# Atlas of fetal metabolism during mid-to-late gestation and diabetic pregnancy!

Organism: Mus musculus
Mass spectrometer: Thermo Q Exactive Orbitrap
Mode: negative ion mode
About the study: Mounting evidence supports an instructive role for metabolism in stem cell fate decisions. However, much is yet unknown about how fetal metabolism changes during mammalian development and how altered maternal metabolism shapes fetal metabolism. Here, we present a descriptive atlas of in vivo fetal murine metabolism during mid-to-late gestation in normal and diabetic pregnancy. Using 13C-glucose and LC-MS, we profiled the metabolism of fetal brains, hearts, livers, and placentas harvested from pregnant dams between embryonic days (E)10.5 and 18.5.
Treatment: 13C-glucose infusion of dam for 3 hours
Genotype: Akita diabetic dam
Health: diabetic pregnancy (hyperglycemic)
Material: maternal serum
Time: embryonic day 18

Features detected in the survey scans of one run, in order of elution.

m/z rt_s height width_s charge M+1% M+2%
359.1080 427 1.9e5 16 - - -
190.5327 427 1.8e5 19 - - -
217.0738 427 1.6e5 37 - - -
280.0628 427 1.5e5 12 - - -
216.9455 427 1.4e5 37 - - -
354.0907 427 1.2e5 12 - - -
379.1259 427 1.2e5 12 - - -
216.9909 427 8.6e4 31 - - -
155.0575 427 8.2e4 21 - - -
318.0400 427 7.9e4 12 - - -
229.0818 427 7.2e4 16 - - -
353.0872 430 2.5e5 18 - - -
318.0942 430 1.9e5 15 - - -
217.0041 430 1.8e5 34 - - -
223.0134 430 1.6e5 34 - - -
217.0603 430 1.4e5 18 - - -
216.0661 430 1.3e5 25 - - -
170.0556 430 1.2e5 22 - - -
242.0787 430 1.1e5 12 - - -
299.0293 430 1.1e5 25 - - -
277.0316 430 1.0e5 43 - - -
281.0257 430 9.5e4 18 - - -
347.0730 430 7.5e4 19 - - -
114.0544 430 6.1e4 28 - - -
337.1338 430 5.6e4 21 - - -
215.0422 433 5.3e5 39 - - -
223.0547 433 5.1e5 37 - - -
215.0401 433 4.9e5 39 - - -
221.0167 433 4.8e5 37 - - -
214.9498 433 4.3e5 43 - - -
221.1376 433 4.0e5 21 - - -
221.0602 433 3.7e5 36 - - -
282.0638 433 3.6e5 18 1 32 -
288.0841 433 3.0e5 18 - - -
334.1241 433 2.5e5 21 - - -
340.1438 433 2.3e5 18 - - -
215.0453 433 2.2e5 39 - - -
216.0012 433 2.1e5 37 - - -
293.0089 433 1.9e5 22 - - -
183.9614 433 1.8e5 12 - - -
